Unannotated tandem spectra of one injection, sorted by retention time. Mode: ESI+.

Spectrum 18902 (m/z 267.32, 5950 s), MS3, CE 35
225.1779	100
211.2053	73
183.1123	67
239.0804	27
143.2268	23
185.0857	22
223.2945	20
173.4721	16
187.1075	16
157.0969	13
191.7059	11
199.2562	7
196.9580	7
170.9955	6
169.2908	6
252.1340	6

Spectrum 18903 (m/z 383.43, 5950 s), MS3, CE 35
210.9338	100
126.8854	60
155.0690	37
182.7971	14
193.3035	11
165.1381	8
122.9834	6
108.7251	6

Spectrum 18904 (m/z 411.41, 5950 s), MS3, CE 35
239.0808	100
221.0598	52
126.9455	47
211.0337	43
131.0147	18

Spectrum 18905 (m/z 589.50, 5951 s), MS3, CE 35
245.3800	100
263.1711	81
319.3369	58
253.1160	56
238.9869	51
515.5539	49
335.4342	38
177.3878	27
313.1834	27
265.2371	27
235.2402	23
322.9410	19
251.4719	15
571.9332	12
174.9504	10
390.6882	9
317.2761	9

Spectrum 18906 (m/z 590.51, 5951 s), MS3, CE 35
263.3327	100
319.4779	56
253.6923	53
253.0343	51
497.5070	35
311.3823	24
264.3424	22
515.8728	21
192.2971	19
301.2531	18
222.2108	14
534.7847	13
216.6248	12
335.5972	10
261.0804	9
177.2259	8
232.3042	7
186.0497	6
582.0002	5
176.3597	4

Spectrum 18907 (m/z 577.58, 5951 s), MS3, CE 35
503.7333	100
238.9377	62
267.0021	29
265.5121	28
245.2356	27
199.4017	25
314.2414	22
303.4655	21
333.4579	19
337.3384	19
264.3084	17
164.1984	14
322.3323	13
387.5498	13
321.7228	12
237.4387	9
341.5875	8

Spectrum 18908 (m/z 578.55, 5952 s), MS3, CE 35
320.5411	100
239.2031	72
265.1597	60
247.3367	51
223.3651	47
321.5527	42
266.5135	37
391.6340	32
246.4932	30
240.1083	28
208.4872	22
181.1254	19
163.2419	18
176.3097	15
179.2907	15
504.0384	15
250.2986	10
313.2240	9
177.3145	8
323.2209	8
279.2462	8
237.1418	7

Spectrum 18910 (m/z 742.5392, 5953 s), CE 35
601.5527	100

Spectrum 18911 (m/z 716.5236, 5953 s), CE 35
575.4881	100

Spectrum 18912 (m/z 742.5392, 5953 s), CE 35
601.5421	100
602.5273	74

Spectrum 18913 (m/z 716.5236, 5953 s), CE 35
575.5241	100
576.5530	9

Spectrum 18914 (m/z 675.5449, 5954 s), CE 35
657.4913	100
598.4570	9

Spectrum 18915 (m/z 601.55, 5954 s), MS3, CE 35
265.2642	100
263.2759	59
319.3616	56
527.5672	23
301.1327	11
247.2888	9
245.1811	9
509.5662	9
321.2778	9
339.3229	7
175.1433	7
545.7261	5
427.8063	5
221.2187	4

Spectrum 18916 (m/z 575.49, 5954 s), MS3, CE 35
239.1021	100
319.4028	89
263.3336	89
501.5673	66
245.3223	33
301.2824	24
483.6000	21
283.4554	20
199.2717	19
185.1896	17
221.2228	17
375.6288	16
557.6851	15
179.0433	15
213.1629	12
335.1774	10
465.7676	9
194.9080	9
217.2537	8
391.4606	8
177.0698	7
174.9019	7
313.1952	7
261.6451	6
509.4505	6
363.5575	5
187.2832	5
189.0234	5
519.0782	5
539.7543	5
247.4851	5
163.2586	5
251.3006	4
219.1319	4
255.2215	4
191.1568	4

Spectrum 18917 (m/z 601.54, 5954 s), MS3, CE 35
265.3550	100
319.3172	86
263.2623	77
527.6762	52
339.2767	26
245.1488	21
194.8482	21
179.0617	15
301.4023	15
321.5013	11
385.7066	11
247.2089	11
407.4885	10
173.2040	10
237.6792	9
413.2655	9
275.1807	7
209.1879	7
291.2986	7
241.0661	7
223.1248	7
293.5357	6

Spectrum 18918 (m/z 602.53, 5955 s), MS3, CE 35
265.3544	100
319.3969	62
264.3765	51
263.2532	48
321.2455	35
338.2875	35
266.2700	34
245.2002	33
320.5662	32
189.1956	30
247.1475	30
283.2250	29
527.5144	25
246.2100	17
209.4283	13
565.6798	12
339.6703	12
277.4791	12
528.9135	11
256.3103	11
184.9754	10
224.4603	10
545.6382	10
275.6085	9
358.6104	9
510.7650	9
360.6846	8
241.2322	7
317.2354	6
500.3718	6
193.1610	6
322.4809	6
412.2949	5
207.2033	5

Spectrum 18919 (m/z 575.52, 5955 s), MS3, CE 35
263.3234	100
239.1468	71
319.1826	40
501.6122	22
301.3768	18
185.1797	17
313.2604	17
245.4615	15
220.9410	13
177.2229	12
237.3221	11
175.2687	9
283.3373	8
281.4085	6
192.9154	6
273.2203	6
321.3577	6
383.6161	5
557.6455	5
166.8514	5
337.2644	5
265.1393	5
331.5818	4
427.6484	4

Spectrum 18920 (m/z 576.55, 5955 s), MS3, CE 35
319.3594	100
263.2366	81
239.0748	61
245.3156	36
501.5541	33
249.2240	19
221.2027	18
483.5724	16
175.1749	16
235.2755	12
313.3886	11
361.5406	8
240.0819	8
445.6680	8
215.1416	8
185.1867	7
519.1245	7
265.3297	7
237.3645	6
367.3051	6
189.1797	6
345.4359	5
295.1255	5
264.3852	5
163.2731	5
165.0527	5
347.4164	4
231.1584	4
301.2765	4

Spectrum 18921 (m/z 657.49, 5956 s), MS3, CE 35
598.4083	100
474.8754	24
551.6042	16
183.8455	9
393.3635	9
375.7097	7
283.3877	4

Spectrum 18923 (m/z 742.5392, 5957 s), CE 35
601.5354	100

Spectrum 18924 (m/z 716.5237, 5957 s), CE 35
575.5108	100

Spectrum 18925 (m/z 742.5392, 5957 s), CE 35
602.5364	100
601.5701	59

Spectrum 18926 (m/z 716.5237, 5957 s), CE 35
575.5140	100
576.5391	52

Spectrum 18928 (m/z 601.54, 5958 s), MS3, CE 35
265.2708	100
319.3679	58
527.5662	52
263.3549	39
245.2476	23
247.2468	22
509.5433	13
177.3084	12
339.3600	11
185.0440	11
189.2234	10
321.2951	10
173.1371	10
358.8316	8
323.3735	8
216.9667	7
491.5693	7
545.6257	7
337.1554	6
203.2375	6
301.0576	6
179.1588	5
221.2151	5
191.2262	4

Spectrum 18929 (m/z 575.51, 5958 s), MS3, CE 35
263.2406	100
319.3753	93
239.2333	47
245.3301	35
501.3860	24
301.3525	15
313.3722	15
189.1619	14
237.1770	13
483.6354	13
175.0011	10
205.2719	10
519.5928	10
181.1213	8
177.1659	8
173.1866	8
219.5595	7
317.4482	7
220.9041	6
226.7710	6
539.5683	6
203.2484	5
294.8712	5
233.2563	4
163.2336	4
217.0952	4

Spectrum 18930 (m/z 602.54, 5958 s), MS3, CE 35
265.3320	100
319.3770	67
266.2726	60
263.1206	52
320.2738	31
247.2275	28
546.6176	25
175.1058	24
264.1055	19
203.2128	18
245.4821	18
321.2123	16
527.5918	15
302.6782	14
340.5355	12
248.2845	12
339.3687	11
193.0873	10
280.3125	9
177.1921	8
249.2687	7
528.4463	7
510.5777	6
185.2351	6
317.4655	5
252.1280	5
187.2838	5
427.6686	5
262.2524	4
216.0412	4
213.2370	4

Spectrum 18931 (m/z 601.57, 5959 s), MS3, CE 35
265.2542	100
247.5324	39
583.8517	24
263.3942	22
509.5848	18
319.5278	18
249.2945	15
339.7134	13
527.6697	13
385.4961	11
321.3184	11
245.2122	10
417.4431	9
545.6664	9
207.2420	9
237.2316	8
175.2844	7
301.3669	6
215.3622	6
391.5259	6
337.3600	5
443.3719	5
499.1328	5
289.3904	5
419.1216	5
313.9817	5
187.2012	4

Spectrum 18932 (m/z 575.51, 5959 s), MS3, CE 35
263.2365	100
319.3431	63
239.0858	60
501.4955	37
301.3607	18
249.2002	15
245.3237	15
175.1721	13
221.2718	10
337.2546	10
189.1299	9
247.5002	9
483.5343	7
203.1318	6
255.3173	5
235.3098	5
237.2045	5
537.1144	5
229.1490	5
361.6855	5
201.3630	4
227.4083	4
217.1123	4

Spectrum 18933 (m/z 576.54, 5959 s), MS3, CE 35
263.2396	100
319.3220	75
239.1310	68
501.5450	33
245.3076	23
189.1228	18
320.4992	18
191.2101	16
502.4805	16
240.3478	13
297.1786	12
221.2367	11
483.6298	10
313.5690	9
519.7383	9
235.1664	9
231.2453	9
301.1468	8
314.6375	8
165.0712	7
255.3340	7
265.3807	6
403.3535	6
217.3423	6
383.2776	5
187.3968	5
179.2564	5
264.3301	5
209.1983	5
302.2857	5
247.1858	4
183.1364	4
219.2512	4

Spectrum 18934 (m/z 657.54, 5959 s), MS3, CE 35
598.3401	100
474.4713	68
360.0273	11
183.9831	10
531.1390	8
393.5549	7
539.5342	5
236.3979	5

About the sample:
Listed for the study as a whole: food metagenome, blank sample
MS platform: LTQ-FT (Thermo Fisher Scientific)
Sample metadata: organism: food metagenome; food: Cheeses (processed)
Dataset: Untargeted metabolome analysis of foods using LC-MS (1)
